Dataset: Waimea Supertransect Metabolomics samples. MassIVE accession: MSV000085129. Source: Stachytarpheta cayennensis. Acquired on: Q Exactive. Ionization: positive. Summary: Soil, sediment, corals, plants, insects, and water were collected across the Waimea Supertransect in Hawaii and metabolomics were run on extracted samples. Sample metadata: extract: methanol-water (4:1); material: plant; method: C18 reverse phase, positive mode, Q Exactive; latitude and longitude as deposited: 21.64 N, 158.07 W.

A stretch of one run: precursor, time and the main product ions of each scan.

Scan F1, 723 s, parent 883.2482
[142.9388, 50],
[611.2993, 100],
[679.2925, 5],
[747.2758, 12]

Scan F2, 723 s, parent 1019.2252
[142.9387, 44],
[226.9512, 3],
[243.9167, 4],
[417.8814, 3],
[611.2996, 100],
[679.2861, 5],
[747.2719, 39],
[756.0292, 4],
[785.9111, 3],
[830.7559, 4]

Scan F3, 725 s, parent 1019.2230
[91.9455, 3],
[142.9385, 37],
[271.7710, 3],
[611.2991, 100],
[679.2916, 4],
[747.2728, 28],
[989.2933, 3]

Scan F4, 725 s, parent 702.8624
[85.8898, 2],
[90.9772, 33],
[149.1025, 3],
[158.9642, 45],
[194.9076, 3],
[226.9516, 100],
[283.0790, 3],
[294.9385, 3],
[362.9255, 18],
[414.7792, 3],
[430.9177, 4],
[528.3008, 3],
[627.0573, 3]

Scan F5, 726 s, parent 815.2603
[142.9387, 52],
[611.2991, 100],
[679.2885, 4],
[747.2738, 10]

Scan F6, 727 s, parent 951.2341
[87.9967, 2],
[142.9387, 45],
[226.9530, 3],
[408.2082, 2],
[611.2990, 100],
[679.2864, 6],
[747.2747, 25],
[842.5020, 2],
[858.5012, 2]

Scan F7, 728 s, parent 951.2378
[142.9386, 41],
[158.9650, 2],
[491.3471, 3],
[611.2991, 100],
[679.2841, 3],
[747.2756, 23]

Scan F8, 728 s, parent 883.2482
[142.9386, 55],
[611.2992, 100],
[679.2841, 4],
[747.2737, 12]

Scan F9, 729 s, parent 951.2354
[77.0353, 2],
[90.9772, 2],
[142.9387, 49],
[152.1404, 2],
[158.9645, 2],
[164.9207, 3],
[226.9509, 2],
[444.8981, 2],
[611.2992, 100],
[679.2863, 5],
[747.2756, 23]

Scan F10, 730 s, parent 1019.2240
[77.0380, 5],
[87.0852, 5],
[117.1187, 6],
[142.9386, 44],
[171.9153, 5],
[556.5108, 6],
[611.3000, 100],
[679.2857, 9],
[733.0525, 6],
[747.2745, 38]

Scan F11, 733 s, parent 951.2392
[142.1747, 3],
[142.9387, 48],
[157.8615, 2],
[330.7575, 2],
[485.1512, 2],
[611.2990, 100],
[679.2870, 3],
[747.2711, 25],
[941.4052, 2]

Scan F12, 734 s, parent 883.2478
[142.9387, 43],
[164.9203, 2],
[491.3499, 2],
[611.2992, 100],
[679.2852, 5],
[747.2775, 11]

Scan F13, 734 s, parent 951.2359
[90.9774, 2],
[142.9387, 45],
[294.2857, 3],
[308.1578, 3],
[431.7227, 2],
[444.2153, 2],
[611.2996, 100],
[679.2872, 5],
[721.4695, 3],
[747.2719, 30],
[774.0453, 3]

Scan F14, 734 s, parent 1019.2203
[82.1072, 5],
[142.9386, 41],
[611.2997, 100],
[657.5381, 5],
[747.2726, 38],
[951.6473, 6],
[1011.7968, 7]

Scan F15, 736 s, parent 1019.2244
[142.9386, 40],
[146.0921, 5],
[248.2938, 4],
[611.2985, 100],
[653.4327, 5],
[679.2898, 6],
[690.4626, 6],
[747.2766, 35]

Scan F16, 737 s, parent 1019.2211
[142.9386, 39],
[433.6513, 4],
[496.4658, 4],
[611.2997, 100],
[679.2840, 5],
[747.2742, 24],
[761.4493, 5]

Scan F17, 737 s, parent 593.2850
[142.9387, 100],
[225.9362, 5],
[310.3120, 15],
[323.1344, 6],
[358.8447, 6],
[593.2861, 65]

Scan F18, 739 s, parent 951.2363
[90.9775, 4],
[142.9388, 49],
[611.2999, 100],
[660.2057, 2],
[679.2831, 4],
[747.2744, 27]

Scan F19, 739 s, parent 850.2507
[82.9621, 2],
[91.0580, 40],
[103.0652, 2],
[114.0742, 6],
[149.0450, 12],
[167.0555, 15],
[202.1553, 2],
[221.0847, 3],
[223.0639, 14],
[225.0428, 17],
[227.0236, 5],
[239.0957, 5],
[268.9791, 6],
[281.0504, 11],
[283.0325, 4],
[285.0099, 58],
[297.0857, 4],
[299.0620, 50],
[303.0222, 3],
[324.9868, 4],
[341.0201, 8],
[342.9960, 4],
[355.0700, 100],
[359.0286, 42],
[371.1007, 22],
[373.0818, 6],
[429.0894, 17],
[809.0566, 3]

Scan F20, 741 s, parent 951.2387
[90.9774, 2],
[142.9388, 44],
[164.9210, 2],
[611.2991, 100],
[679.2846, 5],
[747.2724, 27]

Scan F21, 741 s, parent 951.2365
[142.9387, 48],
[158.9641, 2],
[164.9200, 2],
[611.2991, 100],
[652.3275, 3],
[679.2876, 4],
[747.2729, 27],
[804.8532, 2]

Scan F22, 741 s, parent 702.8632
[90.9772, 39],
[158.9642, 55],
[226.9515, 100],
[294.9409, 4],
[362.9259, 19],
[430.9137, 6]

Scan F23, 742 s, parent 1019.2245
[75.0942, 3],
[142.9389, 45],
[226.8863, 3],
[342.8158, 3],
[611.2990, 100],
[616.0519, 3],
[679.2843, 5],
[747.2725, 35]

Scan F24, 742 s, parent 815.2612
[90.9776, 2],
[142.9387, 57],
[611.2991, 100],
[679.2882, 5],
[747.2736, 12]

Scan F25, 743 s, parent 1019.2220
[77.0305, 3],
[142.9387, 41],
[158.9636, 4],
[471.3152, 4],
[590.1890, 4],
[611.2991, 100],
[747.2738, 31]

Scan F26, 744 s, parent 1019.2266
[90.0309, 3],
[142.9388, 31],
[308.1444, 4],
[387.9229, 3],
[533.5535, 4],
[611.2991, 100],
[649.6802, 3],
[679.2839, 5],
[733.6477, 4],
[747.2748, 28],
[751.0828, 4],
[786.8278, 3],
[793.0430, 4],
[908.0996, 3]

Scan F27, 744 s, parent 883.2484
[142.9387, 48],
[164.9208, 2],
[611.2992, 100],
[679.2838, 4],
[747.2717, 10]

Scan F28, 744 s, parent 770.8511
[90.9773, 37],
[158.9642, 48],
[226.9516, 100],
[294.9408, 5],
[362.9264, 17],
[430.9138, 8]

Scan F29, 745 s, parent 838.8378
[90.9772, 32],
[158.9643, 41],
[226.9516, 100],
[294.9394, 4],
[362.9267, 19],
[430.9142, 18],
[676.7601, 2]

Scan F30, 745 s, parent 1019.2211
[93.0430, 4],
[142.9387, 34],
[143.1202, 4],
[164.8129, 4],
[182.8797, 4],
[453.1101, 4],
[456.6997, 4],
[459.3310, 4],
[470.4742, 5],
[594.7168, 5],
[611.2990, 100],
[747.2742, 26],
[819.7239, 6]

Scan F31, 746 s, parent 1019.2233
[142.9387, 36],
[509.4084, 4],
[596.6044, 5],
[611.2982, 100],
[747.2725, 32]

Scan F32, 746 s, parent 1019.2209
[90.9775, 5],
[142.9387, 43],
[164.7958, 5],
[260.7179, 4],
[308.1322, 5],
[578.5734, 5],
[589.4361, 5],
[597.8147, 4],
[611.2995, 100],
[611.3984, 5],
[679.2853, 8],
[736.1769, 5],
[747.2773, 25],
[747.3887, 4],
[908.3167, 5]

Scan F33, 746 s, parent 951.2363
[142.9388, 44],
[488.0637, 2],
[584.8658, 3],
[595.5475, 3],
[611.2993, 100],
[620.4267, 3],
[679.2870, 5],
[747.2741, 22]

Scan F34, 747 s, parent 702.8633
[90.9772, 40],
[158.9642, 49],
[226.9516, 100],
[294.9384, 5],
[362.9264, 17],
[430.9150, 4]

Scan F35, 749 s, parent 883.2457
[84.8932, 3],
[85.9855, 3],
[107.0074, 3],
[142.9389, 54],
[176.0603, 4],
[498.0942, 4],
[558.5227, 3],
[611.2987, 100],
[679.2814, 7],
[747.2695, 16],
[831.5657, 4],
[865.1203, 4]

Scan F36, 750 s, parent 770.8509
[90.9773, 34],
[158.9642, 50],
[226.9517, 100],
[294.9384, 3],
[362.9266, 19],
[430.9140, 8]

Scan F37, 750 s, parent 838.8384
[90.9772, 34],
[158.9642, 49],
[226.9516, 100],
[294.9388, 4],
[362.9265, 26],
[430.9138, 19]

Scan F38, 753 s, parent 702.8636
[90.9772, 41],
[158.9642, 51],
[226.9516, 100],
[294.9389, 5],
[362.9262, 18],
[430.9138, 5]

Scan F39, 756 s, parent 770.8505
[90.9772, 35],
[158.9643, 44],
[226.9517, 100],
[294.9384, 3],
[362.9264, 18],
[430.9146, 8]

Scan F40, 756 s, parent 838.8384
[90.9772, 31],
[158.9643, 43],
[226.9517, 100],
[294.9388, 5],
[362.9264, 24],
[430.9140, 14]

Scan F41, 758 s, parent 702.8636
[90.9773, 38],
[158.9643, 50],
[226.9517, 100],
[294.9393, 4],
[362.9267, 16],
[430.9149, 5]

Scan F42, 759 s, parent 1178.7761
[90.9772, 23],
[93.9881, 4],
[158.9642, 40],
[217.8688, 4],
[226.9518, 100],
[226.9729, 7],
[274.7402, 4],
[347.3027, 5],
[362.9258, 23],
[388.7330, 5],
[430.9133, 10],
[461.4277, 4],
[498.9019, 7],
[566.8903, 6],
[889.2715, 5]

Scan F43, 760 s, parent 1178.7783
[90.9774, 25],
[95.1328, 3],
[108.0399, 3],
[111.8686, 3],
[116.9269, 4],
[158.9644, 38],
[177.8343, 4],
[223.1037, 4],
[226.9516, 100],
[294.9388, 4],
[297.1833, 3],
[362.9259, 18],
[430.9144, 16],
[498.9046, 5],
[500.8628, 4],
[566.8917, 6],
[1111.5834, 4]

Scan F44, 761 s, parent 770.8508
[90.9772, 35],
[158.9642, 46],
[226.9516, 100],
[294.9400, 4],
[362.9268, 17],
[430.9140, 10]

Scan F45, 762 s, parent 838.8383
[90.9772, 29],
[158.9642, 44],
[226.9517, 100],
[294.9393, 6],
[362.9264, 22],
[430.9143, 16]

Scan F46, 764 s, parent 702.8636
[90.9772, 43],
[158.9642, 53],
[226.9516, 100],
[294.9388, 4],
[362.9262, 17],
[430.9139, 5]

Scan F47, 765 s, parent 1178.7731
[90.9772, 25],
[134.0989, 4],
[158.9642, 41],
[167.8454, 3],
[226.9516, 100],
[294.9395, 5],
[362.9258, 22],
[430.9133, 17],
[440.2378, 4],
[498.9012, 6]

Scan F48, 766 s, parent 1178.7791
[90.9772, 23],
[158.9642, 37],
[160.8549, 4],
[226.9514, 100],
[362.9263, 21],
[430.9131, 17],
[498.9001, 4]

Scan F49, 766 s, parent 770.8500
[90.9772, 35],
[158.9642, 45],
[226.9515, 100],
[294.9384, 4],
[362.9263, 20],
[430.9144, 9]

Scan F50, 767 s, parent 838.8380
[90.9772, 35],
[158.9642, 45],
[226.9516, 100],
[294.9395, 5],
[362.9263, 25],
[430.9143, 18]

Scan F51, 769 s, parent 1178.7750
[90.9771, 27],
[158.9641, 38],
[226.9517, 100],
[294.9398, 6],
[308.1276, 4],
[362.9255, 19],
[430.9143, 15],
[498.8975, 4],
[534.2756, 3],
[604.6343, 4],
[876.9562, 5]
